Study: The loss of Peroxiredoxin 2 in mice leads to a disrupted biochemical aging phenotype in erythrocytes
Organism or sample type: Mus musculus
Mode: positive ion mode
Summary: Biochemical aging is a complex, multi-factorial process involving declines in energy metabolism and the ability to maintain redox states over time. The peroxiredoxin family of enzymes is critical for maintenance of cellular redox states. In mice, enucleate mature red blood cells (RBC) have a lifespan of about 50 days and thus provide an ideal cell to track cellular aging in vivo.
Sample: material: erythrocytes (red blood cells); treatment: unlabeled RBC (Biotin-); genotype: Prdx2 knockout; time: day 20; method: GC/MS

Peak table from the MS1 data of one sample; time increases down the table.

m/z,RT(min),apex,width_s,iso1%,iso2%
283.2,3.05,7.1e4,1,-,-
216.8,3.05,2.4e5,1,-,-
241.2,3.05,2.3e5,2,-,-
162.9,3.05,1.5e5,1,-,-
215.0,3.05,1.1e5,1,-,-
211.3,3.05,6.9e4,1,-,-
215.9,3.05,1.5e5,1,-,-
240.4,3.07,1.2e5,1,-,-
185.7,3.08,2.3e5,1,-,-
88.2,3.08,1.0e5,3,-,-
240.9,3.08,9.0e4,1,-,-
241.5,3.08,2.7e5,1,-,-
163.1,3.08,7.2e4,1,-,-
119.2,3.09,1.1e5,3,-,-
185.2,3.10,1.2e5,4,-,-
283.2,3.10,8.3e4,2,22,-
183.5,3.10,8.2e4,1,-,-
281.2,3.10,2.6e5,13,-,-
206.5,3.10,1.5e5,2,-,-
158.8,3.11,1.1e5,2,-,-
142.2,3.11,9.7e4,2,-,-
127.6,3.11,9.4e4,3,-,-
157.8,3.11,7.5e4,2,-,-
118.4,3.11,6.6e4,2,-,-
159.3,3.12,2.6e5,1,19,-
158.1,3.12,1.5e5,1,-,-
170.0,3.13,1.1e5,4,-,-
184.4,3.13,8.8e4,3,-,-
208.5,3.13,1.2e5,2,-,-
80.6,3.13,7.8e4,1,-,-
243.7,3.14,7.3e4,3,-,-
244.1,3.14,3.1e5,1,28,9
152.0,3.14,2.0e5,2,-,-
176.2,3.14,1.4e5,2,-,-
206.0,3.15,8.6e4,1,-,-
113.2,3.15,6.6e4,3,-,-
209.1,3.16,1.1e5,8,-,-
170.3,3.16,9.0e4,2,-,-
50.3,3.17,7.8e4,1,-,-
145.2,3.18,2.5e5,1,-,-
79.0,3.18,3.1e5,1,-,-
117.0,3.18,2.7e5,2,16,-
103.0,3.18,2.2e5,1,-,-
115.0,3.18,2.1e5,1,-,-
66.9,3.18,2.1e5,1,-,-
182.1,3.18,1.9e5,2,-,-
133.1,3.18,1.9e5,2,-,-
139.0,3.18,1.8e5,1,-,-
150.2,3.18,1.8e5,1,-,-
65.0,3.18,1.4e5,1,-,-
130.0,3.18,1.4e5,2,-,-
81.1,3.18,1.2e5,2,-,-
92.1,3.18,1.1e5,1,-,-
123.1,3.18,1.1e5,1,-,-
62.4,3.18,9.8e4,1,-,-
104.1,3.18,8.2e4,2,-,-
68.2,3.18,6.8e4,3,-,-
134.1,3.18,6.6e4,1,-,-
94.1,3.18,6.4e4,1,-,-
179.9,3.18,1.2e5,1,-,-
144.4,3.18,1.1e5,1,-,-
95.0,3.18,9.9e4,2,-,-
98.1,3.18,8.9e4,5,-,-
143.1,3.18,8.0e4,2,-,-
185.2,3.18,7.6e4,1,-,-
114.2,3.18,6.9e4,2,-,-
283.2,3.19,7.1e4,2,26,-
115.2,3.20,1.2e5,1,-,-
206.5,3.21,1.4e5,3,-,-
186.7,3.22,1.2e5,2,-,-
283.1,3.22,6.8e4,2,31,-
96.2,3.23,8.3e4,1,-,-
267.2,3.23,6.5e4,1,-,-
119.7,3.25,1.2e5,2,-,-
96.0,3.25,1.2e5,2,-,-
85.6,3.26,7.2e4,2,-,-
206.3,3.26,1.2e5,2,-,-
280.9,3.27,2.4e5,3,-,-
149.1,3.28,2.8e5,1,14,-
146.1,3.28,9.9e4,2,-,-
282.2,3.28,9.5e4,5,-,-
209.1,3.28,9.1e4,2,-,-
117.1,3.29,2.0e5,1,-,-
205.6,3.29,1.0e5,2,-,-
158.3,3.29,8.4e4,1,-,-
128.1,3.29,1.0e5,1,-,-
84.3,3.29,8.1e4,1,-,-
142.1,3.29,7.1e4,2,-,-
88.2,3.30,1.2e5,1,-,-
68.2,3.30,1.1e5,2,-,-
54.2,3.30,1.0e5,1,-,-
145.2,3.30,1.1e5,2,-,-
204.2,3.31,1.5e5,1,-,-
209.2,3.31,1.2e5,3,26,-
196.2,3.31,9.9e4,1,-,-
170.1,3.32,1.3e5,2,-,-
50.4,3.32,6.4e4,3,-,-
142.8,3.34,1.1e5,3,-,-
282.2,3.34,1.1e5,1,-,-
99.1,3.35,2.2e5,1,-,-
